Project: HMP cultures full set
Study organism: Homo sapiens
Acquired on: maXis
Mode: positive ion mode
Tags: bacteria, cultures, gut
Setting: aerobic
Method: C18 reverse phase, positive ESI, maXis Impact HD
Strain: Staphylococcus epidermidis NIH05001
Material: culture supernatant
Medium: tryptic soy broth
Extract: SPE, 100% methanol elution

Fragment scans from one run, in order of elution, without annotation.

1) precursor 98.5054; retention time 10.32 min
mz <- c(76.9939, 86.9965, 87.0805, 88.0717, 90.9391, 95.0056, 96.0024)
intensity <- c(4, 100, 4, 4, 3, 4, 88)

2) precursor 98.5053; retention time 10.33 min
mz <- c(77.9892, 85.9993, 86.9969, 87.9907, 88.0201, 90.9387, 95.0141, 96.0025, 97.0045)
intensity <- c(11, 14, 100, 3, 3, 3, 5, 73, 9)

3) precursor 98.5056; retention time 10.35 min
mz <- c(77.9906, 85.9980, 86.9973, 89.9315, 90.9396, 96.0017, 97.0024)
intensity <- c(10, 5, 100, 4, 11, 95, 10)

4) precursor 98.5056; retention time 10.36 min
mz <- c(77.9912, 86.9970, 87.9953, 88.9449, 89.9452, 90.9382, 95.0032, 96.0019, 97.0034)
intensity <- c(18, 100, 10, 13, 5, 13, 11, 99, 6)

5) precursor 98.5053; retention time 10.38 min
mz <- c(77.9891, 81.0621, 82.9898, 85.9980, 86.9968, 90.9405, 95.0053, 96.0025, 97.0050)
intensity <- c(3, 5, 8, 7, 100, 9, 7, 70, 8)

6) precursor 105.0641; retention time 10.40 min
mz <- c(95.5155, 103.0458, 105.0634)
intensity <- c(6, 13, 100)

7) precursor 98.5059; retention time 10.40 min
mz <- c(85.9950, 86.9976, 87.0882, 87.9986, 90.9405, 95.0063, 96.0034, 97.0045)
intensity <- c(5, 100, 10, 13, 16, 17, 71, 17)

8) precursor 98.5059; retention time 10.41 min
mz <- c(77.9896, 86.0022, 86.9977, 90.9400, 96.0030)
intensity <- c(6, 9, 82, 7, 100)

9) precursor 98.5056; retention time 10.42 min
mz <- c(86.5544, 86.9984, 87.4980, 89.5003, 93.0046, 93.5015, 96.0025, 96.5019, 98.5055)
intensity <- c(13, 51, 16, 7, 10, 8, 100, 9, 47)

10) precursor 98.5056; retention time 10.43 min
mz <- c(77.9911, 86.9978, 90.9414, 96.0018, 97.0027)
intensity <- c(12, 100, 15, 89, 13)

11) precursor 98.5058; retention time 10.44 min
mz <- c(77.9884, 86.9969, 90.9468, 96.0029, 96.0981)
intensity <- c(9, 100, 6, 62, 5)

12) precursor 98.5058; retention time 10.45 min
mz <- c(86.0005, 86.9976, 87.0969, 87.1212, 88.9452, 89.9841, 96.0033)
intensity <- c(11, 68, 13, 5, 12, 6, 100)

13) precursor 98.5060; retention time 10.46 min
mz <- c(77.9959, 86.9967, 88.9395, 90.9423, 95.0060, 96.0023, 96.9997)
intensity <- c(11, 100, 4, 15, 8, 28, 8)

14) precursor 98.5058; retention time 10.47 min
mz <- c(86.9970, 95.8630, 96.0030)
intensity <- c(95, 3, 100)

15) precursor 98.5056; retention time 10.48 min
mz <- c(86.9965, 89.5010, 96.0033, 96.5060, 98.5052)
intensity <- c(99, 8, 100, 15, 69)

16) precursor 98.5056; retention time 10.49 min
mz <- c(74.9322, 86.0007, 86.9973, 90.9422, 96.0014)
intensity <- c(17, 12, 44, 10, 100)

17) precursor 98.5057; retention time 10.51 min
mz <- c(77.9900, 86.9975, 87.9947, 89.9450, 96.0036)
intensity <- c(7, 57, 7, 8, 100)

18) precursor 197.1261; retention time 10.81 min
mz <- c(82.0560, 83.0430, 98.0490, 109.0542, 124.1074, 134.9812, 141.1336, 151.9786, 154.0699, 155.0788, 156.9626, 157.1166, 166.9940, 169.1331, 172.9670, 174.9602, 197.1265)
intensity <- c(6, 4, 3, 7, 4, 4, 12, 2, 14, 3, 3, 3, 5, 14, 7, 6, 100)

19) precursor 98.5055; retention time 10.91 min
mz <- c(84.0029, 86.5003, 86.9962, 87.4959, 96.0029, 98.5085)
intensity <- c(5, 8, 100, 13, 50, 25)

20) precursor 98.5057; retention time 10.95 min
mz <- c(85.9987, 86.9967, 90.9417, 95.0051, 96.0038)
intensity <- c(6, 100, 8, 6, 29)

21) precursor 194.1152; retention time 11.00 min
mz <- c(131.0025, 135.0369, 136.0422, 144.9218, 148.9870, 165.0028, 170.0703, 170.9708, 171.0171, 173.0279, 191.0186, 194.1145)
intensity <- c(14, 16, 7, 5, 13, 26, 9, 26, 7, 8, 9, 100)

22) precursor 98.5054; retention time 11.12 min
mz <- c(85.9984, 86.9967, 87.1221, 88.0156, 90.9403, 96.0025)
intensity <- c(11, 100, 15, 19, 8, 96)

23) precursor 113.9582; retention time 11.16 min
mz <- c(90.9424, 96.0791, 99.0020, 100.9328, 108.9611, 113.9563)
intensity <- c(100, 5, 15, 9, 27, 30)

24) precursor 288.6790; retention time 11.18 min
mz <- c(83.0532, 84.0699, 86.0897, 93.0379, 95.0518, 110.0665, 112.0788, 116.0644, 122.0657, 123.0537, 132.0990, 138.0669, 139.0664, 155.0878, 156.0837, 161.1048, 178.1335, 181.1033, 190.9452, 199.0489, 201.0024, 206.1211, 211.1409, 217.1483, 223.1063, 223.1563, 224.1567, 225.1451, 226.1522, 228.0551, 231.1287, 232.0543, 251.1512, 252.1509, 287.0950, 287.1780)
intensity <- c(8, 9, 22, 4, 5, 100, 3, 81, 3, 4, 4, 4, 3, 5, 4, 8, 12, 5, 3, 3, 3, 3, 5, 3, 6, 30, 5, 4, 4, 3, 4, 3, 50, 5, 3, 3)

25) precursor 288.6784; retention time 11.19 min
mz <- c(85.0406, 86.0875, 93.0360, 95.0394, 109.0200, 109.0600, 110.0648, 111.0672, 116.0648, 153.0056, 178.1298, 180.9796, 181.1029, 184.1480, 190.1354, 198.9932, 206.1283, 211.0708, 211.1383, 211.1728, 215.9736, 222.8363, 223.1543, 224.1565, 228.1787, 236.1282, 241.0221, 245.0519, 251.1511, 252.1585, 263.0539, 265.0071, 267.0690, 277.1016, 278.1497, 284.9187)
intensity <- c(4, 40, 4, 5, 5, 7, 87, 6, 100, 4, 13, 7, 3, 4, 12, 4, 5, 4, 3, 4, 4, 4, 22, 3, 3, 4, 4, 6, 66, 10, 4, 4, 4, 4, 4, 3)

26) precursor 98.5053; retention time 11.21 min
mz <- c(86.0008, 86.9952, 95.0018, 96.0029)
intensity <- c(20, 100, 5, 40)

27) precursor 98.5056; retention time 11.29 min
mz <- c(77.9883, 86.9966, 95.0045, 96.0022)
intensity <- c(6, 100, 14, 82)

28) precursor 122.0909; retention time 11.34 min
mz <- c(78.0255, 79.0453, 99.9404, 105.0635, 106.0662, 107.0738, 122.0914)
intensity <- c(2, 13, 3, 100, 8, 2, 19)

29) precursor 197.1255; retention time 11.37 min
mz <- c(98.0545, 100.0720, 101.0520, 142.9619, 153.0612, 154.0666, 160.9920, 167.0663, 169.1297, 174.9651, 180.0963, 180.9469, 182.1163, 197.1245)
intensity <- c(11, 11, 5, 5, 15, 4, 7, 7, 11, 7, 4, 8, 6, 100)

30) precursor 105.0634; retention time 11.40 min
mz <- c(79.0459, 103.0476, 105.0633)
intensity <- c(20, 16, 100)

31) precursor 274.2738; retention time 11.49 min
mz <- c(86.0884, 88.0684, 106.0818, 110.0665, 157.0569, 182.0089, 203.1291, 212.2341, 226.0521, 234.1253, 255.1730, 256.2737, 256.8660, 274.2757)
intensity <- c(6, 6, 11, 7, 8, 8, 11, 9, 9, 6, 10, 8, 5, 100)

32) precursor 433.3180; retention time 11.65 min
mz <- c(80.9333, 84.0726, 85.0943, 97.0401, 97.0938, 102.0941, 109.0963, 111.1128, 123.1092, 130.0976, 151.1422, 169.0284, 179.1705, 200.1609, 202.0639, 203.0989, 204.1183, 207.0123, 225.2128, 231.0811, 242.9880, 261.1387, 267.1094, 271.2338, 277.1166, 284.0883, 299.2561, 301.0721, 301.1140, 341.3051, 357.1479, 366.1608, 369.0442, 375.0409, 375.1599, 431.1509)
intensity <- c(8, 24, 8, 8, 12, 7, 18, 7, 10, 11, 7, 8, 6, 12, 8, 16, 13, 8, 8, 7, 10, 12, 7, 8, 8, 22, 36, 12, 100, 13, 16, 7, 9, 6, 11, 6)

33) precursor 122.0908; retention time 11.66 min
mz <- c(79.0469, 105.0633, 106.0675, 122.0908)
intensity <- c(3, 100, 15, 20)

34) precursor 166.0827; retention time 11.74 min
mz <- c(83.0541, 93.0598, 103.0448, 120.0742, 121.0814, 131.0473, 139.1183, 149.0567, 166.0858)
intensity <- c(5, 4, 9, 100, 12, 5, 3, 6, 19)

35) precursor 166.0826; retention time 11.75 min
mz <- c(97.0682, 103.0480, 118.1380, 119.9779, 120.0538, 120.0746, 121.0760, 124.0661, 131.0188, 131.0530, 136.0832, 149.0536, 166.0824)
intensity <- c(5, 14, 4, 3, 7, 100, 8, 3, 3, 5, 3, 5, 15)

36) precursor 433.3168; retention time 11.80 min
mz <- c(81.0626, 83.0779, 84.0732, 85.0933, 86.0909, 95.0783, 103.0342, 109.0956, 111.1092, 113.1275, 123.1118, 124.1178, 129.0969, 130.0818, 130.0989, 137.1329, 141.1517, 151.1469, 185.1290, 186.1081, 187.0435, 221.1454, 243.2275, 266.0832, 267.2707, 271.2316, 283.1062, 284.0897, 299.2597, 300.2577, 301.1152, 302.1238, 341.3084, 355.3229, 357.1386, 375.1505)
intensity <- c(13, 10, 45, 28, 8, 22, 6, 34, 9, 5, 34, 6, 17, 7, 5, 5, 5, 8, 6, 12, 5, 6, 5, 11, 5, 10, 9, 15, 39, 5, 100, 5, 25, 8, 13, 8)

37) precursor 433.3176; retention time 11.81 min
mz <- c(81.0621, 83.0790, 84.0727, 85.0762, 85.0955, 95.0790, 97.0937, 101.1011, 108.0889, 109.0937, 111.1186, 123.1048, 124.1162, 125.1276, 129.0966, 151.1468, 169.1968, 203.0962, 203.1393, 207.2092, 217.1219, 225.2178, 254.9870, 271.2235, 275.1714, 283.1303, 284.0906, 299.2558, 301.1147, 302.1198, 341.3141, 357.1321, 369.3482, 375.1537, 388.1945, 431.2845)
intensity <- c(7, 13, 38, 7, 9, 38, 29, 8, 5, 7, 6, 8, 8, 9, 13, 11, 4, 10, 6, 8, 4, 7, 4, 15, 5, 4, 8, 55, 100, 5, 7, 8, 4, 5, 5, 5)

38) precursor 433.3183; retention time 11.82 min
mz <- c(81.0616, 83.0771, 84.0736, 85.0780, 85.0937, 89.0508, 95.0760, 97.0910, 101.0977, 109.0956, 111.1103, 123.1086, 125.1261, 129.0950, 136.0683, 137.1288, 151.1402, 186.1076, 197.1890, 203.1041, 207.1093, 221.1410, 266.0803, 267.2590, 271.2251, 283.1045, 284.0948, 285.2369, 299.2608, 301.1166, 302.1179, 341.3042, 367.8231, 369.3412, 375.1725, 394.8386)
intensity <- c(10, 21, 49, 5, 23, 5, 11, 6, 6, 15, 9, 7, 12, 10, 6, 13, 10, 7, 6, 10, 8, 6, 5, 5, 8, 23, 8, 8, 48, 100, 16, 23, 4, 10, 4, 5)

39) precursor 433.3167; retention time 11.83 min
mz <- c(81.0628, 83.0779, 84.0726, 85.0952, 86.0971, 95.0780, 96.0820, 97.0938, 99.1079, 101.1005, 109.0964, 111.0845, 111.1121, 123.1107, 125.1269, 129.0966, 136.0726, 137.1208, 197.1853, 203.1017, 207.2076, 218.1258, 221.2264, 225.2261, 266.0784, 268.2702, 271.2229, 283.1006, 284.0897, 299.2571, 300.2611, 301.1129, 302.1107, 341.3069, 357.1381, 369.3391)
intensity <- c(5, 26, 55, 11, 4, 28, 9, 14, 10, 5, 17, 7, 10, 23, 4, 38, 5, 6, 4, 6, 6, 4, 4, 5, 6, 6, 20, 13, 22, 18, 5, 100, 9, 17, 11, 5)

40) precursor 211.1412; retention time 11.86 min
mz <- c(86.0892, 91.0468, 98.0457, 107.0794, 114.0880, 115.0903, 128.1330, 138.1099, 139.1195, 151.1110, 154.0663, 168.1269, 183.1456, 211.1416)
intensity <- c(12, 4, 5, 4, 3, 3, 3, 2, 4, 3, 4, 5, 9, 100)
